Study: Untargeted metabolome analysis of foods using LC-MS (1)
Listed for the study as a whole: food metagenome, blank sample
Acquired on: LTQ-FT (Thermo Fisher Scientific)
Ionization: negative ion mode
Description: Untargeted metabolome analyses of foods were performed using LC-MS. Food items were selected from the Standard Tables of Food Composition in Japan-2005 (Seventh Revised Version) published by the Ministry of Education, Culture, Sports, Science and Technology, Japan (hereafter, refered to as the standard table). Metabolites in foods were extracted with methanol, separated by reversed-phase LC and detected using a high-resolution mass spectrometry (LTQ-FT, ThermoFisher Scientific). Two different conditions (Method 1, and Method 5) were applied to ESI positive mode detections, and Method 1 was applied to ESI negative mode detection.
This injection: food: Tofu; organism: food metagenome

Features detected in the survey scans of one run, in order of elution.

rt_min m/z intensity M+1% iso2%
48.23 677.303 1.4e5 71 -
48.27 560.266 1.4e5 55 -
48.27 1309.610 1.3e5 66 23
48.35 1165.569 1.7e5 60 22
48.35 1191.551 1.6e5 64 20
48.42 577.120 1.3e6 - -
48.45 565.120 2.0e5 24 3
48.52 999.338 1.6e5 49 15
48.55 467.213 4.4e6 20 1
48.55 421.208 1.4e6 17 1
48.55 457.185 2.3e5 16 29
48.55 1059.360 1.9e5 47 14
48.63 503.120 7.0e5 23 2
48.63 457.115 1.0e5 22 -
48.66 1235.611 1.5e5 69 26
48.70 640.303 3.1e5 58 -
48.70 663.306 1.5e5 61 -
48.86 578.124 3.7e5 16 -
48.90 611.272 1.1e5 31 -
48.93 669.306 1.2e5 60 -
48.97 677.303 1.8e6 68 -
48.97 700.306 6.6e5 68 -
48.97 654.300 3.8e5 67 -
48.97 1310.113 2.0e5 198 -
48.97 897.418 1.3e5 45 11
49.00 1309.611 4.7e5 82 24
49.03 637.141 2.3e6 29 5
49.06 533.131 1.1e5 21 -
49.10 269.046 1.4e5 - -
49.17 1151.552 7.5e5 60 19
49.21 1105.548 2.5e5 55 16
49.21 1155.251 2.1e5 54 19
49.24 270.049 2.9e5 - -
49.24 811.323 2.5e5 85 -
49.24 673.216 1.1e5 27 7
49.28 1070.380 2.1e5 93 -
49.28 939.319 1.1e5 40 10
49.32 755.149 7.1e5 40 6
49.32 1043.310 2.1e5 47 14
49.32 311.057 1.8e5 - -
49.32 525.200 1.8e5 27 -
49.40 1035.205 2.4e7 51 18
49.40 269.046 3.7e6 14 1
49.40 517.100 9.6e5 - -
49.40 776.155 5.8e5 75 -
49.44 473.110 2.1e6 23 2
49.44 1294.268 8.6e5 136 -
49.44 1035.711 3.7e5 27 3
49.44 553.077 1.3e5 25 29
49.44 991.221 1.2e5 49 12
49.44 1035.247 1.1e5 50 13
49.48 311.057 1.8e5 16 -
49.52 519.115 5.9e5 24 3
49.52 1035.167 4.4e5 26 13
49.52 1035.144 2.5e5 27 9
49.55 743.353 1.8e5 32 6
49.55 905.360 1.5e5 115 -
49.55 1164.415 1.1e5 109 -
49.58 919.357 1.1e5 104 -
49.61 1125.240 1.9e6 56 20
49.61 669.307 1.6e5 58 -
49.61 683.304 1.1e5 69 -
49.64 607.131 2.1e6 29 5
49.64 1095.230 2.8e5 51 -
49.64 692.309 1.5e5 53 -
49.79 415.140 1.2e5 22 -
49.92 475.125 1.6e5 21 -
49.99 1135.555 5.0e5 58 20
50.03 648.300 3.0e5 61 -
50.10 741.334 2.9e5 38 8
50.14 1038.423 8.4e5 58 16
50.14 992.419 2.7e5 56 14
50.14 1028.396 1.2e5 51 26
50.14 647.311 1.0e5 67 -
50.17 1035.207 3.7e5 50 14
50.21 577.120 1.3e6 28 4
50.21 1095.227 3.9e5 58 14
50.25 1245.595 2.0e5 72 24
50.25 1155.250 1.1e5 53 -
50.29 1291.597 2.0e5 63 25
50.33 637.141 7.3e5 29 4
50.36 609.292 1.8e5 28 5
50.40 977.297 1.1e5 51 13
50.43 611.271 1.3e5 27 4
50.47 415.197 1.3e6 18 1
50.47 459.187 8.8e5 20 1
50.47 919.384 3.1e5 42 12
50.47 1067.329 1.1e5 50 17
50.55 517.230 1.3e5 20 -
50.58 647.310 5.1e5 68 -
50.58 670.313 2.6e5 68 -
50.58 624.308 1.9e5 61 -
50.58 1249.627 1.3e5 66 24
50.66 1021.525 1.1e5 52 13
50.77 475.125 3.2e5 23 2
50.77 519.115 1.8e5 24 2
50.80 607.130 1.4e6 28 5
51.06 1351.617 1.6e6 79 29
51.06 698.308 1.3e6 71 -
51.06 721.311 5.7e5 68 -
51.06 1352.120 4.4e5 38 6
51.06 1297.601 3.2e5 143 -
51.06 1249.592 1.7e5 123 -
51.10 596.276 8.7e5 61 -
51.10 1289.583 8.1e5 65 26
51.10 1243.579 4.2e5 70 22
51.10 573.274 1.2e5 54 -
51.13 659.126 1.3e5 30 5
51.17 1151.555 1.6e5 49 19
51.21 1005.530 2.9e5 51 17
51.25 577.120 5.9e5 31 4
51.25 829.351 1.3e5 35 9
51.41 632.305 2.4e5 62 -
51.58 1259.576 1.4e5 67 26
51.58 1213.569 1.2e5 58 22
51.61 943.493 2.7e5 50 14
51.61 989.499 2.1e5 52 16
51.61 1409.627 2.1e5 71 30
51.61 727.311 1.4e5 66 -
51.65 645.312 4.3e5 75 -
51.65 667.308 1.9e5 61 -
51.65 668.316 1.7e5 60 -
51.69 690.310 5.5e5 74 -
51.73 1165.568 3.5e5 65 26
51.78 1335.621 3.7e5 69 29
51.78 1035.504 2.8e5 51 16
51.78 581.271 2.6e5 65 -
51.78 1245.591 1.4e5 64 20
51.82 1149.573 3.7e5 60 20
51.82 713.313 2.1e5 71 -
51.98 1243.578 5.3e5 64 -
51.98 645.257 1.0e5 28 -
52.01 647.273 1.3e5 35 -
52.13 698.307 2.5e6 69 -
52.13 721.310 1.5e6 72 -
52.17 1351.617 1.6e6 87 25
52.17 1352.120 8.5e5 162 -
52.17 675.305 3.9e5 - -
52.35 630.307 2.1e5 63 -
52.35 913.482 1.3e5 47 16
52.35 652.302 1.1e5 64 -
52.39 1019.508 2.3e5 52 16
52.73 1393.627 1.2e5 70 26
52.85 713.312 6.0e5 71 -
52.85 690.309 4.9e5 71 -
52.85 1335.624 1.6e5 82 27
52.85 667.308 1.3e5 60 -
52.98 649.288 2.4e5 30 5
52.98 683.302 1.5e5 69 -
53.11 750.313 2.3e5 71 -
53.11 1455.631 1.5e5 72 32
53.15 727.309 3.4e5 74 -
53.40 1393.632 2.9e5 74 30
53.47 519.114 9.4e5 23 3
53.47 473.109 6.1e5 21 2
53.51 827.445 1.5e5 41 11
53.54 1135.554 2.0e6 59 21
53.54 1089.552 4.9e5 63 18
53.54 1139.561 1.5e5 123 -
53.58 1189.565 9.0e5 67 23
53.58 617.281 6.4e5 58 -
53.90 647.272 4.0e5 32 6
53.94 675.305 1.8e5 67 -
53.94 698.308 1.3e5 62 -
53.99 1019.508 4.4e5 56 18
54.20 649.288 4.2e5 35 5
54.28 1017.493 2.1e5 52 -
54.32 1003.513 1.0e6 55 17
54.32 1159.555 3.3e5 63 24
54.32 602.276 2.0e5 67 -
54.32 957.509 1.2e5 51 15
54.51 1189.565 2.1e6 68 24
54.63 617.282 8.2e5 67 -
54.63 1190.068 4.1e5 29 3
54.63 594.280 1.4e5 - -
54.67 1119.562 6.4e5 58 20
54.67 1131.563 2.7e5 121 -
54.71 1291.600 3.7e5 132 -
54.74 1393.629 2.9e6 - -
54.78 1233.594 1.6e5 138 -
54.89 1394.132 8.5e5 260 -
54.89 1396.640 2.1e5 20 5
54.93 1393.563 1.5e5 42 13
55.01 1175.571 1.0e6 124 -
55.01 957.509 7.7e5 52 15
55.01 629.263 1.2e5 30 5
55.05 1003.512 9.3e6 54 18
55.05 993.486 6.5e5 54 36
55.20 1451.638 1.9e5 77 27
55.23 1393.628 3.5e6 87 34
55.23 1394.132 9.7e5 47 7
55.23 719.313 1.9e5 34 -
55.23 1416.637 1.5e5 146 -
55.34 719.815 1.2e5 16 -
55.41 1159.557 4.5e5 69 24
55.41 602.276 1.8e5 59 -
55.62 1423.641 3.1e5 71 28
55.70 1119.560 1.4e5 55 21
55.70 1231.578 1.1e5 55 23
55.78 1031.509 2.2e5 55 18
